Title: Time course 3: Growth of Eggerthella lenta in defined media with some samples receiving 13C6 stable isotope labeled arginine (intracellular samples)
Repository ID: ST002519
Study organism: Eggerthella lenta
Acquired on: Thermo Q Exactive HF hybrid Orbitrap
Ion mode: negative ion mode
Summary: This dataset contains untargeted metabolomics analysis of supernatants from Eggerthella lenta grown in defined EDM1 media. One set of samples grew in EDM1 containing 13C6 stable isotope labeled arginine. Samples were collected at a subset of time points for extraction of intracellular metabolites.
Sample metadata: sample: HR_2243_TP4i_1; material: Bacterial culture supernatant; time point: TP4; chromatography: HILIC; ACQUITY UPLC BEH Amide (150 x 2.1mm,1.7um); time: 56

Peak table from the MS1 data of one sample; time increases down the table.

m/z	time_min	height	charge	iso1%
124.9550	1.05	1.7e4	-	-
178.9776	1.05	1.5e4	-	-
164.0718	1.06	1.6e5	1	13
241.1084	1.06	1.1e5	-	-
240.9111	1.06	1.0e5	-	-
209.1548	1.06	7.9e4	-	-
348.8596	1.06	7.3e4	-	-
390.8710	1.06	6.6e4	-	-
277.1448	1.06	6.3e4	-	-
188.9414	1.06	6.2e4	-	-
283.1917	1.06	5.4e4	-	-
151.0401	1.06	5.0e4	-	-
285.9089	1.06	4.3e4	-	-
353.8495	1.06	4.3e4	-	-
213.0155	1.06	4.3e4	-	-
323.1502	1.06	3.9e4	-	-
210.0773	1.06	3.6e4	-	-
204.9321	1.06	3.6e4	-	-
386.8416	1.06	3.3e4	-	-
185.9474	1.06	3.2e4	-	-
333.9990	1.06	3.1e4	-	-
100.0042	1.06	2.8e4	-	-
339.8388	1.06	2.8e4	-	-
148.0439	1.06	2.7e4	-	-
209.0821	1.06	2.5e4	-	-
229.8745	1.06	2.3e4	-	-
351.8679	1.06	2.1e4	-	-
350.8684	1.06	2.1e4	-	-
162.0561	1.06	1.6e4	-	-
100.9462	1.06	1.3e4	-	-
109.0296	1.07	1.1e5	-	-
204.1031	1.07	8.6e4	-	-
127.0401	1.07	7.6e4	-	-
298.9433	1.07	5.8e4	-	-
258.0807	1.07	3.9e4	-	-
186.9341	1.07	3.9e4	-	-
141.0306	1.07	3.7e4	-	-
141.0016	1.07	2.9e4	-	-
275.8800	1.07	2.8e4	-	-
165.0226	1.07	2.7e4	-	-
218.8766	1.07	1.6e4	-	-
169.0619	1.07	1.6e4	-	-
170.8709	1.07	1.4e4	-	-
356.1720	1.08	1.9e5	-	-
372.1668	1.08	1.4e5	-	-
169.0508	1.08	6.9e4	-	-
212.8851	1.08	6.6e4	-	-
191.8553	1.08	5.4e4	-	-
122.8942	1.08	4.3e4	-	-
186.8979	1.08	3.9e4	-	-
285.2437	1.08	3.0e4	-	-
170.8842	1.08	2.7e4	-	-
95.0252	1.08	2.7e4	-	-
112.0405	1.08	2.4e4	-	-
125.0357	1.08	1.7e4	-	-
326.0367	1.08	1.4e4	-	-
267.1605	1.08	1.3e4	-	-
313.2387	1.10	6.5e4	-	-
227.1293	1.10	4.7e4	-	-
88.0041	1.10	4.1e4	-	-
122.0248	1.10	1.9e4	-	-
423.1644	1.11	1.0e5	-	-
407.1692	1.11	9.7e4	-	-
285.2074	1.11	8.3e4	-	-
239.1291	1.11	6.9e4	-	-
150.0561	1.11	6.1e4	-	-
185.0822	1.11	6.1e4	-	-
271.1191	1.11	5.5e4	-	-
341.2710	1.11	5.4e4	-	-
353.2007	1.12	1.6e5	-	-
156.0126	1.12	1.5e5	-	-
96.9697	1.12	1.4e5	-	-
210.0596	1.12	1.3e5	-	-
328.2318	1.12	9.3e4	-	-
441.2532	1.12	9.0e4	-	-
381.2322	1.12	8.2e4	-	-
102.9336	1.12	8.1e4	-	-
117.0558	1.12	5.8e4	-	-
183.0128	1.12	5.8e4	-	-
297.9247	1.12	5.6e4	-	-
277.1847	1.12	4.2e4	-	-
498.7848	1.12	4.0e4	-	-
131.0714	1.12	3.3e4	-	-
146.0459	1.12	3.2e4	-	-
220.8145	1.12	3.1e4	-	-
66.0098	1.12	2.8e4	-	-
279.1640	1.12	2.8e4	-	-
127.0149	1.12	2.5e4	-	-
98.0248	1.13	1.9e5	-	-
393.8940	1.13	1.8e5	-	-
401.8857	1.13	1.8e5	-	-
87.0088	1.13	1.6e5	-	-
288.8839	1.13	1.3e5	-	-
210.8675	1.13	1.2e5	-	-
212.9110	1.13	1.1e5	-	-
361.8726	1.13	1.0e5	-	-
293.0046	1.13	1.0e5	-	-
237.8864	1.13	9.8e4	-	-
115.0401	1.13	9.1e4	-	-
355.1953	1.13	9.0e4	-	-
